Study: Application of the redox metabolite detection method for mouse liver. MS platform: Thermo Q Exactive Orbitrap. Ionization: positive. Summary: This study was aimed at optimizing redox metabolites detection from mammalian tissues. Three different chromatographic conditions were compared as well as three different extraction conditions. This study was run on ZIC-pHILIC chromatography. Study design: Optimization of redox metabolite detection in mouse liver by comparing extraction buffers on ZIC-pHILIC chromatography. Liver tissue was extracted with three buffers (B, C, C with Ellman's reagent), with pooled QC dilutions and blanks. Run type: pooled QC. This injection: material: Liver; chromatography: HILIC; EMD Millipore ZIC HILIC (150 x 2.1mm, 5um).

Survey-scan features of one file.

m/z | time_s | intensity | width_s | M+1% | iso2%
371.032 | 296 | 7.8e4 | 21 | - | -
166.093 | 296 | 6.6e4 | 26 | - | -
166.098 | 296 | 4.8e4 | 36 | - | -
338.146 | 296 | 4.5e4 | 14 | - | -
318.191 | 296 | 3.1e4 | 12 | - | -
166.094 | 297 | 1.1e5 | 18 | - | -
168.090 | 297 | 6.7e4 | 18 | - | -
210.050 | 297 | 6.4e4 | 21 | - | -
167.084 | 297 | 6.0e4 | 18 | - | -
245.077 | 297 | 5.8e4 | 20 | - | -
200.165 | 297 | 5.3e4 | 84 | - | -
419.964 | 297 | 5.2e4 | 12 | - | -
166.097 | 297 | 4.9e4 | 54 | - | -
128.101 | 297 | 4.9e4 | 18 | - | -
187.108 | 297 | 4.4e4 | 81 | - | -
185.092 | 297 | 4.1e4 | 20 | - | -
313.175 | 297 | 3.5e4 | 14 | - | -
279.180 | 297 | 3.2e4 | 24 | - | -
621.439 | 297 | 3.1e4 | 69 | - | -
230.175 | 297 | 2.9e4 | 23 | - | -
96.044 | 297 | 2.7e4 | 18 | - | -
88.112 | 297 | 2.3e4 | 15 | - | -
173.067 | 299 | 1.7e5 | 18 | - | -
685.012 | 299 | 1.4e5 | 23 | - | -
289.040 | 299 | 1.2e5 | 21 | - | -
229.154 | 299 | 1.1e5 | 23 | - | -
223.069 | 299 | 3.7e4 | 12 | - | -
150.076 | 299 | 3.6e4 | 15 | - | -
158.111 | 299 | 3.5e4 | 14 | - | -
311.022 | 299 | 3.2e4 | 9 | - | -
317.149 | 299 | 3.1e4 | 35 | - | -
105.954 | 299 | 2.8e4 | 26 | - | -
849.771 | 299 | 2.6e4 | 9 | - | -
195.049 | 300 | 7.6e4 | 15 | - | -
227.201 | 300 | 3.0e4 | 65 | - | -
185.154 | 300 | 2.9e4 | 45 | - | -
125.071 | 302 | 1.0e5 | 248 | - | -
275.258 | 302 | 4.1e4 | 101 | - | -
154.086 | 302 | 2.8e4 | 45 | - | -
305.171 | 302 | 2.4e4 | 21 | - | -
302.124 | 303 | 1.9e5 | 14 | - | -
201.087 | 303 | 1.8e5 | 35 | - | -
476.395 | 303 | 4.7e4 | 63 | - | -
338.341 | 303 | 4.6e4 | 115 | - | -
405.300 | 303 | 3.8e4 | 80 | - | -
198.113 | 303 | 3.0e4 | 50 | - | -
210.197 | 303 | 2.9e4 | 20 | - | -
246.134 | 303 | 2.5e4 | 11 | - | -
201.052 | 305 | 5.0e4 | 24 | - | -
330.060 | 305 | 4.5e4 | 24 | - | -
364.342 | 305 | 3.3e4 | 15 | - | -
180.159 | 305 | 3.1e4 | 50 | - | -
326.378 | 305 | 3.0e4 | 35 | - | -
191.128 | 305 | 2.8e4 | 44 | - | -
372.066 | 305 | 2.7e4 | 6 | - | -
130.086 | 306 | 1.2e5 | 45 | - | -
137.039 | 306 | 7.2e4 | 18 | - | -
213.185 | 306 | 3.4e4 | 12 | - | -
334.338 | 306 | 3.4e4 | 39 | - | -
220.133 | 306 | 3.3e4 | 45 | - | -
372.319 | 306 | 3.1e4 | 14 | - | -
425.287 | 306 | 3.1e4 | 38 | - | -
195.138 | 306 | 3.0e4 | 44 | - | -
388.342 | 306 | 2.7e4 | 14 | - | -
300.201 | 306 | 2.7e4 | 12 | - | -
147.984 | 306 | 2.5e4 | 17 | - | -
254.994 | 306 | 2.2e4 | 14 | - | -
253.117 | 308 | 1.2e5 | 24 | - | -
255.091 | 308 | 9.4e4 | 20 | - | -
189.073 | 308 | 5.6e4 | 17 | - | -
437.345 | 308 | 4.6e4 | 101 | - | -
139.098 | 308 | 4.2e4 | 21 | - | -
305.303 | 308 | 3.6e4 | 12 | - | -
221.138 | 308 | 3.4e4 | 74 | - | -
138.091 | 308 | 2.5e4 | 12 | - | -
358.980 | 309 | 1.1e5 | 119 | - | -
429.132 | 309 | 5.9e4 | 23 | - | -
492.405 | 309 | 5.7e4 | 66 | - | -
183.102 | 309 | 4.3e4 | 160 | - | -
231.097 | 309 | 3.5e4 | 17 | - | -
137.051 | 311 | 1.1e5 | 17 | - | -
456.917 | 311 | 4.1e4 | 92 | - | -
413.266 | 311 | 3.1e4 | 35 | - | -
126.091 | 311 | 2.3e4 | 9 | - | -
441.946 | 312 | 5.1e4 | 102 | - | -
462.925 | 312 | 4.7e4 | 39 | - | -
179.128 | 312 | 3.4e4 | 44 | - | -
183.138 | 312 | 2.8e4 | 26 | - | -
259.190 | 312 | 2.8e4 | 11 | - | -
121.966 | 312 | 2.8e4 | 21 | - | -
436.342 | 314 | 1.5e5 | 114 | - | -
240.109 | 314 | 8.9e4 | 23 | - | -
220.182 | 314 | 3.4e4 | 39 | - | -
273.084 | 314 | 3.4e4 | 8 | - | -
229.199 | 314 | 2.8e4 | 14 | - | -
293.196 | 314 | 2.5e4 | 12 | - | -
200.054 | 315 | 7.3e4 | 24 | - | -
139.018 | 315 | 5.5e4 | 72 | - | -
144.927 | 315 | 4.5e4 | 47 | - | -
160.025 | 315 | 3.6e4 | 17 | - | -
119.035 | 315 | 3.6e4 | 18 | - | -
465.377 | 315 | 3.5e4 | 51 | - | -
549.413 | 315 | 3.2e4 | 47 | - | -
431.384 | 315 | 3.0e4 | 21 | - | -
89.071 | 315 | 2.8e4 | 36 | - | -
180.102 | 315 | 2.8e4 | 30 | - | -
231.159 | 315 | 2.7e4 | 12 | - | -
267.172 | 315 | 2.6e4 | 21 | - | -
164.136 | 315 | 2.5e4 | 23 | - | -
220.199 | 315 | 2.5e4 | 14 | - | -
169.097 | 315 | 2.5e4 | 18 | - | -
156.102 | 315 | 2.3e4 | 6 | - | -
127.112 | 315 | 2.2e4 | 11 | - | -
175.002 | 317 | 1.6e5 | 21 | - | -
137.040 | 317 | 1.3e5 | 18 | - | -
407.269 | 317 | 1.1e5 | 99 | 41 | -
460.269 | 317 | 3.6e4 | 38 | - | -
137.003 | 317 | 3.4e4 | 15 | - | -
866.193 | 317 | 3.4e4 | 9 | - | -
270.279 | 317 | 3.2e4 | 60 | - | -
360.201 | 317 | 3.2e4 | 17 | - | -
155.118 | 317 | 2.9e4 | 41 | - | -
295.066 | 318 | 1.7e5 | 17 | - | -
181.010 | 318 | 5.1e4 | 15 | - | -
832.239 | 318 | 2.8e4 | 21 | - | -
128.071 | 318 | 2.7e4 | 12 | - | -
752.514 | 318 | 2.6e4 | 17 | - | -
325.053 | 318 | 2.6e4 | 17 | - | -
256.175 | 318 | 2.4e4 | 15 | - | -
355.117 | 318 | 2.1e4 | 17 | - | -
170.165 | 320 | 3.0e4 | 21 | - | -
137.096 | 320 | 2.8e4 | 15 | - | -
166.107 | 320 | 2.4e4 | 15 | - | -
244.111 | 321 | 6.3e4 | 21 | - | -
303.071 | 321 | 5.3e4 | 29 | - | -
112.051 | 321 | 5.1e4 | 23 | - | -
213.185 | 321 | 3.3e4 | 11 | - | -
127.075 | 321 | 3.0e4 | 30 | - | -
211.181 | 321 | 2.8e4 | 20 | - | -
333.300 | 321 | 2.7e4 | 14 | - | -
137.052 | 323 | 7.6e4 | 20 | - | -
121.028 | 323 | 4.8e4 | 33 | - | -
169.134 | 323 | 3.7e4 | 62 | - | -
170.118 | 323 | 3.2e4 | 30 | - | -
442.939 | 323 | 2.9e4 | 12 | - | -
138.091 | 323 | 2.9e4 | 27 | - | -
213.123 | 323 | 2.9e4 | 17 | - | -
494.353 | 323 | 2.5e4 | 20 | - | -
116.017 | 323 | 2.3e4 | 14 | - | -
268.140 | 324 | 2.3e5 | 17 | 12 | -
143.154 | 324 | 6.3e4 | 59 | - | -
178.086 | 324 | 4.5e4 | 21 | - | -
200.128 | 324 | 3.9e4 | 29 | - | -
476.394 | 324 | 3.6e4 | 11 | - | -
177.112 | 324 | 2.8e4 | 12 | - | -
229.086 | 324 | 2.6e4 | 15 | - | -
178.131 | 324 | 2.6e4 | 8 | - | -
102.055 | 324 | 2.6e4 | 23 | - | -
173.092 | 326 | 8.9e4 | 33 | - | -
98.984 | 326 | 8.7e4 | 26 | - | -
144.095 | 326 | 4.6e4 | 15 | - | -
168.138 | 326 | 3.0e4 | 42 | - | -
193.122 | 326 | 2.1e4 | 12 | - | -
111.055 | 327 | 4.2e4 | 51 | - | -
221.074 | 327 | 2.9e4 | 32 | - | -
228.098 | 329 | 1.2e5 | 29 | - | -
256.097 | 329 | 4.4e4 | 21 | - | -
214.253 | 329 | 3.7e4 | 56 | - | -
521.381 | 330 | 7.3e4 | 65 | 54 | -
144.097 | 330 | 6.1e4 | 12 | - | -
173.154 | 330 | 3.5e4 | 47 | - | -
129.066 | 330 | 3.4e4 | 32 | - | -
121.101 | 330 | 2.7e4 | 15 | - | -
91.054 | 330 | 2.6e4 | 17 | - | -
319.284 | 330 | 2.3e4 | 9 | - | -
144.175 | 330 | 2.2e4 | 26 | - | -
630.493 | 332 | 1.0e5 | 23 | 41 | -
216.058 | 332 | 4.3e4 | 29 | - | -
181.122 | 332 | 2.9e4 | 41 | - | -
144.096 | 333 | 7.6e4 | 20 | - | -
144.107 | 333 | 5.6e4 | 6 | - | -
132.096 | 333 | 5.6e4 | 14 | - | -
158.986 | 333 | 3.3e4 | 51 | - | -
209.092 | 335 | 8.2e4 | 21 | - | -
132.097 | 335 | 5.4e4 | 14 | - | -
188.129 | 335 | 3.4e4 | 17 | - | -
157.122 | 335 | 3.2e4 | 12 | - | -
176.066 | 336 | 1.3e5 | 21 | - | -
602.463 | 336 | 9.9e4 | 23 | 45 | -
144.108 | 336 | 6.9e4 | 14 | - | -
370.233 | 336 | 6.4e4 | 18 | - | -
493.306 | 336 | 5.8e4 | 24 | - | -
614.483 | 336 | 4.6e4 | 95 | - | -
145.099 | 336 | 4.1e4 | 15 | - | -
270.315 | 336 | 3.5e4 | 15 | - | -
334.338 | 336 | 3.5e4 | 9 | - | -
157.134 | 336 | 3.3e4 | 53 | - | -
752.513 | 336 | 3.1e4 | 17 | - | -
684.611 | 336 | 2.8e4 | 9 | - | -
162.998 | 336 | 2.5e4 | 6 | - | -
